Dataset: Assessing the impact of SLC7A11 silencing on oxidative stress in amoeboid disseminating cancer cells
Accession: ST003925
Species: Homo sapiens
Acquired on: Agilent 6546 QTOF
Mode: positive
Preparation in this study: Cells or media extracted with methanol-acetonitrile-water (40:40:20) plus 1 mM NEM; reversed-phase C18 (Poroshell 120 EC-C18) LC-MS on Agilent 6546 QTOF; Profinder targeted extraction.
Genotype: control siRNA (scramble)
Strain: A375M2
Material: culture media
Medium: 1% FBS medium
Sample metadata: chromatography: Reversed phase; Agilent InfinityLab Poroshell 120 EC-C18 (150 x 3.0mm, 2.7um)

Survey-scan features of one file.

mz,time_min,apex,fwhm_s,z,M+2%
291.113,11.26,1.5e4,7,-,-
239.076,11.26,1.5e4,7,-,-
103.053,11.26,1.4e4,7,-,-
192.045,11.26,1.4e4,7,-,-
229.130,11.26,1.3e4,6,-,-
137.040,11.26,1.3e4,7,-,-
139.085,11.26,1.2e4,7,-,-
142.030,11.26,1.2e4,7,-,-
230.138,11.26,1.2e4,7,-,-
273.051,11.26,1.1e4,7,-,-
176.092,11.26,1.1e4,7,-,-
749.179,11.26,1.0e4,6,1,-
157.095,11.26,9.9e3,7,-,-
147.024,11.26,9.4e3,6,-,-
311.157,11.26,9.2e3,7,-,-
172.040,11.26,8.3e3,7,-,-
289.097,11.26,8.1e3,8,-,-
523.031,11.26,7.8e3,7,-,-
1051.280,11.26,7.3e3,6,-,-
140.069,11.26,6.2e3,6,-,-
189.067,11.28,4.5e4,8,-,-
743.163,11.28,2.2e4,6,1,-
203.079,11.28,2.0e4,7,-,-
199.081,11.28,2.0e4,7,-,-
194.078,11.28,1.9e4,8,-,-
202.029,11.28,1.9e4,7,-,-
194.060,11.28,1.9e4,8,-,-
235.071,11.28,1.8e4,7,-,-
218.045,11.28,1.4e4,7,-,-
919.123,11.28,1.3e4,7,1,-
216.060,11.28,1.2e4,6,-,-
1095.266,11.28,1.2e4,5,1,-
213.097,11.28,1.1e4,7,-,-
699.174,11.28,1.1e4,6,-,-
113.106,11.28,9.9e3,7,-,-
257.124,11.28,9.4e3,7,-,-
185.068,11.28,9.3e3,6,-,-
301.113,11.28,7.2e3,9,-,-
163.005,11.28,6.6e3,6,-,-
158.056,11.28,6.4e3,6,-,-
287.114,11.28,6.3e3,5,-,-
1013.304,11.28,6.3e3,4,1,-
974.921,11.29,9.8e3,3,-,-
714.353,11.29,9.6e3,4,-,-
234.109,11.29,9.1e3,7,-,-
326.228,11.29,8.8e3,4,-,-
978.054,11.29,7.1e3,6,-,-
1057.291,11.29,7.0e3,13,-,-
115.020,11.29,6.3e3,6,-,-
132.079,11.31,3.9e4,5,-,-
146.060,11.31,3.9e4,9,-,-
118.063,11.31,3.1e4,5,-,-
144.079,11.31,2.8e4,4,-,-
158.082,11.31,2.1e4,4,-,-
978.279,11.31,2.0e4,4,-,-
130.064,11.31,1.7e4,9,-,-
978.210,11.31,1.6e4,4,-,-
115.053,11.31,1.5e4,4,-,-
913.129,11.31,1.4e4,3,-,-
978.421,11.31,1.4e4,4,-,-
117.056,11.31,1.4e4,5,-,-
143.071,11.31,1.3e4,5,-,-
978.134,11.31,1.3e4,3,-,-
913.062,11.31,1.2e4,4,-,-
913.261,11.31,1.1e4,5,-,-
1141.240,11.31,1.1e4,5,-,-
1053.299,11.31,1.0e4,4,-,-
1053.458,11.31,1.0e4,4,-,-
856.054,11.31,8.9e3,6,-,-
1141.072,11.31,8.6e3,6,-,-
1244.612,11.31,8.2e3,5,-,-
1140.819,11.31,6.1e3,6,3,-
1244.806,11.33,8.4e3,6,-,-
1244.722,11.33,8.0e3,6,-,-
1369.289,11.33,7.0e3,7,-,-
330.140,11.54,2.5e4,6,-,-
103.053,11.54,1.8e4,7,-,-
352.122,11.54,1.7e4,5,-,-
130.063,11.54,1.7e4,7,-,-
146.058,11.54,1.6e4,6,-,-
132.079,11.54,1.6e4,6,-,-
126.053,11.54,1.5e4,5,-,-
144.078,11.54,1.4e4,6,-,-
146.094,11.54,1.0e4,5,-,-
117.055,11.54,1.0e4,4,-,-
104.048,11.54,8.8e3,5,-,-
107.047,11.54,7.0e3,4,-,-
158.082,11.56,1.6e4,5,-,-
143.071,11.56,7.2e3,4,-,-
828.603,11.68,1.1e4,4,-,-
785.100,11.68,9.2e3,4,-,-
828.654,11.68,9.0e3,4,-,-
784.995,11.69,7.9e3,5,-,-
785.043,11.69,7.9e3,7,-,-
784.939,11.69,7.6e3,4,-,-
784.889,11.69,6.5e3,4,-,-
243.084,11.71,1.7e4,4,-,-
211.141,11.78,6.7e3,15,-,-
158.958,11.78,6.6e3,19,-,-
1540.842,11.93,6.2e3,11,-,-
